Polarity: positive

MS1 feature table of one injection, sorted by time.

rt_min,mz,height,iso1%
10.94,236.938,7.1e0,-
10.95,528.265,9.9e0,-
10.96,558.181,3.7e1,-
10.96,561.176,1.8e1,-
10.96,157.998,8.1e0,-
10.97,466.098,5.1e0,-
10.98,163.996,7.0e0,-
10.99,169.982,1.3e1,-
11.00,128.954,4.2e1,-
11.00,100.011,1.4e1,-
11.01,469.233,3.5e1,-
11.02,130.967,4.1e1,-
11.02,117.963,1.4e1,-
11.03,558.171,3.2e1,-
11.03,278.221,2.3e1,-
11.03,488.250,1.5e1,-
11.03,159.966,1.2e1,-
11.03,1016.516,7.1e0,-
11.04,143.959,2.0e1,-
11.04,307.191,6.1e0,-
11.05,112.956,9.1e0,-
11.05,223.992,9.1e0,-
11.05,137.975,8.1e0,-
11.05,147.968,6.1e0,-
11.05,101.067,6.1e0,-
11.06,559.183,2.4e1,-
11.06,461.186,1.1e1,-
11.06,101.513,6.1e0,-
11.07,100.508,3.0e1,-
11.07,171.990,9.1e0,-
11.09,115.970,2.4e1,-
11.09,171.997,1.0e1,-
11.09,580.284,4.2e1,-
11.10,632.193,2.7e1,-
11.10,112.518,1.7e1,-
11.11,982.533,1.1e1,-
11.12,139.990,3.9e1,-
11.12,412.212,2.0e1,-
11.12,111.987,1.9e1,-
11.12,634.203,1.6e1,-
11.12,169.980,1.5e1,-
11.12,600.169,5.2e0,-
11.13,288.632,2.2e1,-
11.13,542.321,1.1e1,-
11.14,635.211,4.0e1,-
11.14,140.995,2.0e1,-
11.14,506.272,1.7e1,-
11.14,335.166,1.3e1,-
11.15,291.197,1.4e1,-
11.15,240.102,2.1e1,-
11.15,100.014,1.1e1,-
11.15,258.904,9.1e0,-
11.15,638.199,8.1e0,-
11.16,596.303,1.8e1,-
11.16,111.983,1.6e1,-
11.17,111.521,2.8e1,-
11.17,302.989,6.1e0,-
11.17,100.958,5.1e0,-
11.18,440.285,8.1e0,-
11.19,184.987,2.9e1,-
11.20,159.970,1.5e1,-
11.20,153.991,7.1e0,-
11.21,337.277,3.9e1,-
11.21,115.966,2.6e1,-
11.21,506.258,2.2e1,-
11.21,263.240,7.7e0,-
11.22,1026.537,9.1e0,-
11.22,102.130,7.1e0,-
11.23,497.315,2.9e1,-
11.23,158.001,1.4e1,-
11.25,145.929,8.4e0,-
11.25,117.960,8.1e0,-
11.26,633.202,2.8e1,-
11.26,140.998,1.9e1,-
11.26,483.326,7.1e0,-
11.26,470.251,2.9e1,-
11.26,113.019,1.3e1,-
11.27,261.224,2.2e1,-
11.27,281.091,1.7e1,-
11.27,619.240,1.3e1,-
11.27,288.631,1.0e1,-
11.28,1009.489,2.8e1,-
11.29,527.238,4.5e1,-
11.29,559.184,4.2e1,-
11.29,561.184,3.8e1,-
11.29,489.254,3.6e1,-
11.29,112.520,1.9e1,-
11.29,563.174,1.8e1,-
11.29,355.293,1.0e1,-
11.29,1063.421,9.1e0,-
11.29,601.261,9.1e0,-
11.30,259.213,2.5e1,-
11.31,560.182,2.9e1,-
11.31,130.968,2.9e1,-
11.31,138.985,1.1e1,-
11.31,241.892,2.3e1,-
11.31,469.133,1.6e1,-
11.32,186.962,4.6e1,-
11.32,507.268,4.6e1,-
11.32,182.987,2.1e1,-
11.32,1026.539,1.1e1,-
11.32,534.210,1.1e1,-
11.33,471.151,2.3e1,-
11.34,637.212,1.8e1,-
11.34,111.985,1.5e1,-
11.34,401.290,1.0e1,-
11.34,532.210,6.1e0,-
11.35,982.562,2.3e1,-
11.36,154.970,1.4e1,-
11.36,596.333,1.1e1,-
11.36,142.992,9.8e0,-
11.36,526.268,9.1e0,-
11.37,480.304,4.3e1,-
11.37,632.203,3.4e1,-
11.37,1011.532,9.1e0,-
11.37,114.973,8.1e0,-
11.38,635.206,3.9e1,-
11.38,619.255,3.5e1,-
11.38,115.965,2.1e1,-
11.38,126.963,6.1e0,-
11.39,288.633,3.3e1,-
11.39,113.017,2.0e1,-
11.39,997.636,1.2e1,-
11.40,561.179,2.1e1,-
11.40,984.601,1.7e1,-
11.41,289.125,1.2e1,-
11.42,139.989,3.6e1,-
11.42,101.012,5.1e0,-
11.42,186.965,3.6e1,-
11.42,287.633,3.1e1,-
11.42,470.231,2.7e1,-
11.43,111.522,3.5e1,-
11.43,636.204,2.1e1,-
11.43,413.206,1.2e1,-
11.44,505.256,3.1e1,-
11.44,184.987,3.0e1,-
11.44,240.103,2.1e1,-
11.44,521.706,1.5e1,-
11.44,157.999,1.4e1,-
11.44,639.205,1.0e1,-
11.45,154.993,2.2e1,-
11.46,287.132,2.0e1,-
11.46,289.134,9.1e0,-
11.46,153.987,6.5e0,-
11.47,354.280,4.6e1,-
11.47,568.233,3.9e1,-
11.47,285.120,5.1e0,-
11.48,533.360,1.6e1,-
11.48,140.956,1.2e1,-
11.48,545.783,1.0e1,-
11.48,311.031,6.7e0,-
11.48,113.964,4.4e1,-
11.48,139.992,3.9e1,-
11.48,515.335,1.1e1,-
11.49,128.951,3.0e1,-
11.49,489.259,2.9e1,-
11.49,569.234,1.9e1,-
11.49,338.277,1.8e1,-
11.50,532.350,3.1e1,-
11.50,140.994,1.8e1,-
11.50,560.174,1.5e1,-
11.50,156.990,1.3e1,-
11.51,529.261,1.7e1,-
11.51,158.003,1.0e1,-
11.52,492.311,8.1e0,-
11.52,171.995,7.1e0,-
11.53,169.981,1.6e1,-
11.54,223.994,1.3e1,-
11.54,275.203,6.1e0,-
11.54,101.504,5.1e0,-
11.55,261.226,3.0e1,-
11.55,334.245,2.2e1,-
11.56,527.247,2.1e1,-
11.57,523.299,4.4e1,-
11.57,558.176,2.2e1,-
11.58,559.171,2.3e1,-
11.59,286.122,8.1e0,-
11.59,488.250,3.9e1,-
11.59,110.517,6.1e0,-
11.60,480.302,2.3e1,-
11.60,288.125,1.0e1,-
11.60,309.218,6.1e0,-
11.62,354.271,2.7e1,-
11.63,186.967,4.1e1,-
11.63,243.892,1.4e1,-
11.63,469.114,1.1e1,-
11.63,101.506,9.1e0,-
11.63,564.194,6.1e0,-
11.64,288.621,1.0e1,-
11.64,137.965,8.1e0,-
11.64,128.951,3.1e1,-
11.64,412.212,1.8e1,-
11.64,140.961,1.1e1,-
11.65,480.302,2.3e1,-
11.65,542.328,9.8e0,-
11.65,110.523,6.1e0,-
11.65,565.170,6.1e0,-
11.66,452.249,2.1e1,-
11.67,354.275,2.3e1,-
11.67,100.014,1.4e1,-
11.67,634.188,1.1e1,-
11.67,125.967,8.7e0,-
11.67,102.094,7.1e0,-
11.68,507.272,3.4e1,-
11.69,579.290,4.7e1,-
11.69,165.987,1.6e1,-
11.69,545.780,6.1e0,-
11.70,452.238,2.2e1,-
11.70,354.284,2.0e1,-
11.70,101.073,1.2e1,-
11.70,569.236,9.1e0,-
11.70,115.966,2.7e1,-
11.71,537.302,2.9e1,-
11.71,112.519,1.8e1,-
11.71,110.517,6.1e0,-
11.72,580.292,2.4e1,-
11.72,279.103,6.1e0,-
11.73,186.959,4.4e1,-
11.73,110.022,3.8e1,-
11.73,143.962,3.1e1,-
11.73,243.216,1.1e1,-
11.73,114.972,8.1e0,-
11.74,241.889,3.1e1,-
11.74,243.209,8.1e0,-
11.74,145.928,8.0e0,-
11.75,140.998,2.4e1,-
11.75,142.996,7.0e0,-
11.75,184.987,4.6e1,-
11.75,454.301,1.5e1,-
11.75,100.012,1.2e1,-
11.77,111.983,1.7e1,-
11.77,243.889,1.6e1,-
11.78,496.344,5.0e1,-
11.78,113.010,1.6e1,-
11.78,137.963,9.3e0,-
11.78,101.507,8.1e0,-
11.79,366.370,1.3e1,-
11.80,471.251,1.9e1,-
11.80,653.231,7.1e0,-
11.81,337.278,3.9e1,-
11.81,112.520,1.6e1,-
11.81,184.986,3.7e1,-
11.81,113.018,1.8e1,-
11.81,454.290,1.0e1,-
11.81,101.966,5.1e0,-
11.82,489.267,3.7e1,-
11.82,523.297,2.2e1,-
11.82,616.467,2.1e1,-
11.82,223.989,1.8e1,-
11.82,154.971,1.8e1,-
11.82,478.303,8.1e0,-
11.83,433.243,3.4e1,-
11.83,507.275,1.8e1,-
11.84,572.447,3.0e1,-
11.84,586.460,1.1e1,-
11.84,110.519,7.1e0,-
11.85,555.400,8.1e0,-
11.85,117.962,7.1e0,-
11.85,478.285,7.1e0,-
11.86,143.965,3.2e1,-
11.86,115.970,2.2e1,-
11.86,182.973,3.2e1,-
11.86,434.242,1.1e1,-
11.86,125.967,1.0e1,-
11.89,497.336,9.6e0,-
11.89,271.065,5.1e0,-
11.90,397.350,1.3e1,-
11.90,101.508,7.2e0,-
11.91,284.920,6.1e0,-
11.92,186.964,4.9e1,-
11.92,243.886,2.4e1,-
11.92,586.453,1.4e1,-
11.93,468.384,3.4e1,-
11.93,143.958,3.1e1,-
11.93,441.361,2.9e1,-
11.93,111.983,1.7e1,-
11.93,137.968,1.2e1,-
11.94,138.978,1.1e1,-
11.95,337.288,2.7e1,-
11.95,201.009,1.0e1,-
11.95,124.962,7.1e0,-
11.96,102.034,6.1e0,-
11.96,101.007,6.1e0,-
11.96,110.517,5.2e0,-
11.97,367.338,2.1e1,-
11.97,503.360,1.6e1,-
11.97,291.263,4.3e1,-
11.98,579.288,3.3e1,-
11.98,467.362,2.8e1,-
11.98,471.246,1.3e1,-
11.98,142.986,9.7e0,-
11.99,184.991,3.8e1,-
11.99,151.985,6.1e0,-
12.00,459.335,3.5e1,-
12.00,165.985,1.5e1,-
12.01,507.280,1.8e1,-
12.01,597.303,1.5e1,-
12.01,586.460,1.2e1,-
12.01,147.973,6.2e0,-
12.02,143.960,4.1e1,-
12.02,468.393,3.3e1,-
12.02,128.954,3.3e1,-
12.03,241.890,3.8e1,-
12.03,523.279,5.7e0,-
12.03,597.317,1.7e1,-
12.03,261.224,1.4e1,-
12.04,322.298,2.2e1,-
12.04,542.426,1.7e1,-
12.04,327.262,1.3e1,-
12.04,595.246,8.1e0,-
12.05,277.185,4.8e1,-
12.05,349.297,4.2e1,-
12.06,441.364,2.4e1,-
12.06,262.152,1.7e1,-
12.07,140.998,2.7e1,-
12.07,416.307,1.9e1,-
12.07,436.271,1.0e1,-
12.08,184.986,4.1e1,-
12.08,115.968,3.0e1,-
12.08,533.368,1.7e1,-
12.08,125.965,1.0e1,-
12.08,543.436,8.1e0,-
12.08,110.516,7.1e0,-
12.08,532.380,1.8e1,-
12.09,424.370,3.8e1,-
12.09,480.314,1.3e1,-
12.09,616.450,6.2e0,-
12.10,336.293,3.7e1,-
12.10,433.236,3.2e1,-
12.10,313.242,3.2e1,-
12.10,402.291,2.9e1,-
12.10,485.403,1.8e1,-
12.10,100.016,1.6e1,-
12.10,137.963,8.2e0,-
12.11,528.418,4.6e1,-
12.11,113.968,4.1e1,-
12.11,572.435,2.5e1,-
12.11,446.319,1.4e1,-
12.11,490.346,1.2e1,-
12.13,349.293,4.3e1,-
12.13,352.318,2.7e1,-
12.13,182.976,3.2e1,-
12.13,112.961,1.2e1,-
12.13,286.912,6.1e0,-
12.14,291.257,3.1e1,-
12.14,305.268,1.7e1,-
12.15,186.965,4.5e1,-
12.15,165.992,1.7e1,-
12.15,100.012,1.5e1,-
12.15,367.326,1.2e1,-
12.16,434.239,7.7e0,-
12.17,467.358,2.1e1,-
12.17,393.331,2.1e1,-
12.17,111.983,1.3e1,-
12.17,503.364,1.1e1,-
12.18,352.312,1.8e1,-
12.19,396.330,4.9e1,-
12.19,143.960,3.6e1,-
12.19,112.516,2.2e1,-
12.19,243.891,2.0e1,-
12.20,380.334,5.1e1,-
12.20,130.967,1.8e1,-
12.21,424.367,3.7e1,-
12.21,241.885,3.1e1,-
12.21,532.382,1.4e1,-
12.21,394.342,1.4e1,-
12.21,153.980,9.5e0,-
12.22,459.342,2.6e1,-
12.22,157.997,8.1e0,-
12.23,186.965,4.4e1,-
12.23,154.979,2.6e1,-
12.23,579.293,2.5e1,-
12.23,256.914,5.9e0,-
12.24,349.301,3.9e1,-
12.24,195.998,8.1e0,-
12.24,213.899,7.1e0,-
12.26,156.984,1.4e1,-
12.27,117.959,1.2e1,-
12.28,115.964,2.9e1,-
12.29,101.009,6.1e0,-
12.30,184.985,4.9e1,-
12.30,101.507,1.4e1,-
12.30,454.387,1.4e1,-
12.30,580.306,1.3e1,-
12.30,110.518,8.1e0,-
12.30,100.956,6.5e0,-
12.30,145.962,1.8e1,-
12.30,101.071,1.3e1,-
12.30,169.986,1.2e1,-
12.30,524.366,7.1e0,-
12.31,110.019,4.2e1,-
12.34,112.520,2.3e1,-
12.34,539.423,6.1e0,-
12.35,371.287,2.3e1,-
12.35,142.988,1.5e1,-
12.35,153.978,1.4e1,-
12.35,101.007,8.7e0,-
12.35,114.021,8.1e0,-
12.35,489.169,7.1e0,-
12.35,182.974,4.2e1,-
